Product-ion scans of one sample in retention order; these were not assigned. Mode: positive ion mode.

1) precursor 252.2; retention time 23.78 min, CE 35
173.9/3.8
175.0/5.7
195.1/2.3
207.0/100.0
208.1/9.6
211.1/3.5
231.5/3.8
233.0/2.2
234.1/5.2
235.0/3.7

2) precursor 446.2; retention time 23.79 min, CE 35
203.1/7.2
347.1/100.0
348.1/14.3
374.2/11.4
419.2/72.9
420.1/14.4

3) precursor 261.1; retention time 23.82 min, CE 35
84.9/2.6
97.2/7.4
98.0/100.0
99.0/6.8
100.0/5.5
118.1/5.3
122.1/3.3
124.3/2.5
126.1/12.3
127.2/4.4
140.0/10.1
142.1/2.9
144.1/16.7
152.2/2.4
162.0/10.5
214.2/5.9
219.1/2.2
226.1/7.2
242.1/30.7
243.1/8.8
244.0/23.3
249.2/2.4
261.1/24.1

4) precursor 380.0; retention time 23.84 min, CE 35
310.0/17.8
311.0/42.2
312.0/100.0
313.0/11.9

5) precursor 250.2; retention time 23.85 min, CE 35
101.0/6.0
114.9/30.1
115.9/2.4
117.0/12.0
173.0/100.0
174.1/10.8
175.0/7.1
231.0/6.0

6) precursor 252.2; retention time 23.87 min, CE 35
120.1/6.3
138.1/10.5
173.1/3.0
174.1/2.9
175.2/9.6
195.1/3.2
207.1/100.0
208.2/10.5
210.1/3.2
211.1/3.8
231.6/3.5
233.0/2.8
234.0/2.6
234.9/4.5

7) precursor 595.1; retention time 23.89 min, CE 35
263.1/4.9
275.0/8.5
287.2/16.9
288.1/2.8
291.1/32.3
292.1/3.1
299.1/8.3
303.1/3.7
304.9/15.6
317.1/22.6
318.1/4.8
409.2/7.4
425.1/25.5
426.1/5.5
427.1/16.7
428.1/5.1
433.2/3.7
443.0/100.0
444.0/17.7
451.1/7.4
454.9/5.6
469.0/11.2
559.0/2.0
565.7/2.0
577.0/6.5
578.1/2.8

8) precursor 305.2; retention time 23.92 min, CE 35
100.2/6.5
116.1/7.5
125.1/10.2
132.1/5.9
139.0/5.7
145.1/15.3
154.9/6.5
179.4/6.0
183.2/5.8
187.2/18.7
215.0/53.2
216.6/27.3
231.7/35.1
239.1/9.9
240.6/7.6
243.2/12.2
247.7/7.8
256.6/17.9
258.2/6.8
259.1/27.3
261.1/37.2
264.0/9.9
265.1/18.6
269.0/24.3
269.6/10.9
277.1/13.5
278.0/6.5
283.4/7.3
284.0/5.9
286.0/31.7
287.2/77.5
288.3/32.3
288.9/90.0
294.9/19.7
296.4/13.8
305.3/100.0

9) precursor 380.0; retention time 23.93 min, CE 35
309.9/23.1
311.0/46.9
312.0/100.0
313.0/10.1

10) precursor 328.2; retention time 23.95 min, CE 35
283.2/100.0
284.2/13.8

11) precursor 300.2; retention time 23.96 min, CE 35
283.1/100.0
284.2/7.1

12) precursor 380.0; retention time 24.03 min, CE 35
309.9/21.7
310.9/41.1
311.9/100.0
312.9/12.5

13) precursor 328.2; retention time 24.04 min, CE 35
283.1/100.0
284.2/11.8

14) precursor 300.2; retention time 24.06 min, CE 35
283.2/100.0
284.2/8.5

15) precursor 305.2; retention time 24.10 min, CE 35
143.2/2.5
145.1/5.9
190.8/4.0
215.2/3.7
216.1/9.3
216.9/12.2
217.7/3.3
235.9/6.7
242.1/3.6
259.3/1.3
261.2/28.2
262.0/1.1
263.9/6.1
265.1/3.2
276.1/2.3
284.8/15.9
286.1/10.8
287.1/16.2
287.9/5.4
289.2/15.9
305.2/100.0

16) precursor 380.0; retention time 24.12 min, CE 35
309.9/22.9
310.9/43.5
311.9/100.0
313.0/12.9

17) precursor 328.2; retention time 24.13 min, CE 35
283.1/100.0
284.1/12.6

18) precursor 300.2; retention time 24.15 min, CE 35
283.1/100.0
284.3/7.5

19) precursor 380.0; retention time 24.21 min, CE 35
310.0/24.1
311.1/53.1
312.0/100.0
313.0/15.7

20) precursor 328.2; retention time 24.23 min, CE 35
283.1/100.0
284.2/14.4

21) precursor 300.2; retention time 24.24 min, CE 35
283.2/100.0
284.2/5.4

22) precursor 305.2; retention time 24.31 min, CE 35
91.0/2.1
100.1/2.1
139.0/2.7
143.2/19.3
144.5/6.4
145.1/21.2
161.2/14.5
171.3/5.8
179.1/6.3
182.9/2.7
199.1/21.5
203.8/2.3
207.3/5.4
214.2/7.3
215.1/4.6
215.9/2.5
217.3/2.9
227.0/19.5
241.0/7.7
243.1/4.8
245.3/6.1
256.3/4.9
258.1/12.4
258.9/4.4
261.1/50.8
263.0/2.5
268.0/10.0
269.0/14.5
275.9/15.0
284.4/5.3
285.8/4.5
286.6/24.0
287.6/26.6
289.0/85.7
296.3/6.3
305.2/100.0

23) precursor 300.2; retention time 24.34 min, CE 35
283.1/100.0
284.1/6.6

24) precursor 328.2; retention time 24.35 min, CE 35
283.2/100.0
284.2/15.2

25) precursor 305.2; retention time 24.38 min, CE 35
122.9/4.8
138.2/3.9
143.0/6.4
144.7/5.5
148.2/5.0
161.2/5.6
162.9/4.7
163.6/7.0
167.0/3.8
174.2/3.8
180.0/11.5
181.9/4.5
183.3/4.7
199.2/4.9
216.8/38.9
218.0/4.1
234.0/7.6
239.2/9.1
241.1/4.0
248.7/4.2
256.6/3.5
259.2/12.9
260.1/28.1
261.3/4.0
263.4/4.2
264.4/5.0
269.1/19.5
275.9/4.2
278.9/4.6
285.0/5.2
286.0/6.3
287.0/42.8
288.3/15.9
289.0/100.0
297.3/13.4
305.2/71.5

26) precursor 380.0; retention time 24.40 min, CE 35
310.0/13.5
311.0/44.4
312.0/100.0
313.0/12.1

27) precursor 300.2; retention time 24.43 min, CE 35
283.2/100.0
284.2/5.4

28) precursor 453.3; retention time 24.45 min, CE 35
146.1/7.6
188.1/44.0
205.1/100.0
206.0/3.8
249.1/5.3

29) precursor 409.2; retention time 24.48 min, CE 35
188.1/23.4
205.1/100.0

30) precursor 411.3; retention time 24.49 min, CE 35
188.1/26.2
189.1/9.2
205.1/100.0
206.1/50.3
207.1/4.0

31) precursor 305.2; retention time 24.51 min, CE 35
130.2/4.2
204.9/11.0
206.0/3.3
217.3/2.6
259.0/100.0
260.1/12.1
261.2/7.3
266.7/2.1
272.7/3.4
273.8/3.7
276.9/12.2
277.9/3.1
285.4/3.4
286.2/5.2
287.3/12.0
288.0/26.5
289.1/17.7
295.9/12.3
296.8/4.4
305.2/19.5

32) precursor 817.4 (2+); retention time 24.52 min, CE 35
242.1/6.2
244.1/3.1
343.9/9.1
346.0/19.3
348.0/9.8
408.9/39.9
411.0/3.6
438.0/29.4
439.1/12.5
440.0/100.0
441.0/23.1
442.0/67.0
443.0/5.6
443.9/8.7
456.5/4.4
457.7/10.8
459.5/3.9
461.1/3.2
533.9/13.6
535.1/5.7
536.1/11.7
611.9/11.2
613.1/10.1
614.0/3.5
619.0/7.6
621.0/4.8
722.3/5.2
743.7/7.1
770.2/4.3
778.2/4.0
786.3/3.8
787.0/3.3
799.1/3.7
800.2/3.3
801.2/4.3
1164.6/3.8

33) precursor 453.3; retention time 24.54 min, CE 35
146.0/7.8
188.1/43.4
205.0/100.0
206.0/3.6
249.0/4.6

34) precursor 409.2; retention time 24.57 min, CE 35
188.1/25.6
205.1/100.0

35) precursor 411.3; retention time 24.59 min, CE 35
146.1/2.1
188.1/26.5
189.1/8.4
205.1/100.0
206.1/46.3
207.0/3.9

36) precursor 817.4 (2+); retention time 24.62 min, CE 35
242.2/4.4
243.9/3.5
344.0/6.5
346.1/9.8
347.0/4.2
348.1/10.8
408.7/45.8
438.0/24.0
439.0/9.4
440.0/100.0
441.0/17.9
441.9/68.3
442.9/7.0
444.1/8.5
456.1/3.7
457.1/7.2
459.6/3.6
533.1/3.8
534.0/11.5
535.0/6.5
535.9/10.9
610.9/3.9
612.1/16.4
612.9/15.0
621.0/4.4
714.1/4.3
723.0/3.6
736.4/4.4
745.9/4.1
778.2/3.8
786.3/3.8
787.0/6.1
799.3/6.5
801.7/4.2
1020.2/3.9
1164.6/6.5

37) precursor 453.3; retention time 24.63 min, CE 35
146.1/8.1
188.2/43.8
205.1/100.0
206.1/2.8
249.1/4.9

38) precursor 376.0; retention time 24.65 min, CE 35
308.0/100.0
309.1/10.5

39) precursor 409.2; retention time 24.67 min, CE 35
188.1/21.4
189.1/2.8
205.1/100.0
206.1/10.3

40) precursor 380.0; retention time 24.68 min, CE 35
310.0/13.5
311.0/44.4
312.0/100.0
313.0/11.5

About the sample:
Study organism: Lotus japonicus
Mass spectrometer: LTQ-FT (Thermo Fisher Scientific)
Sample: tissue: flower; ecotype: B-129; organism: Lotus japonicus
Project: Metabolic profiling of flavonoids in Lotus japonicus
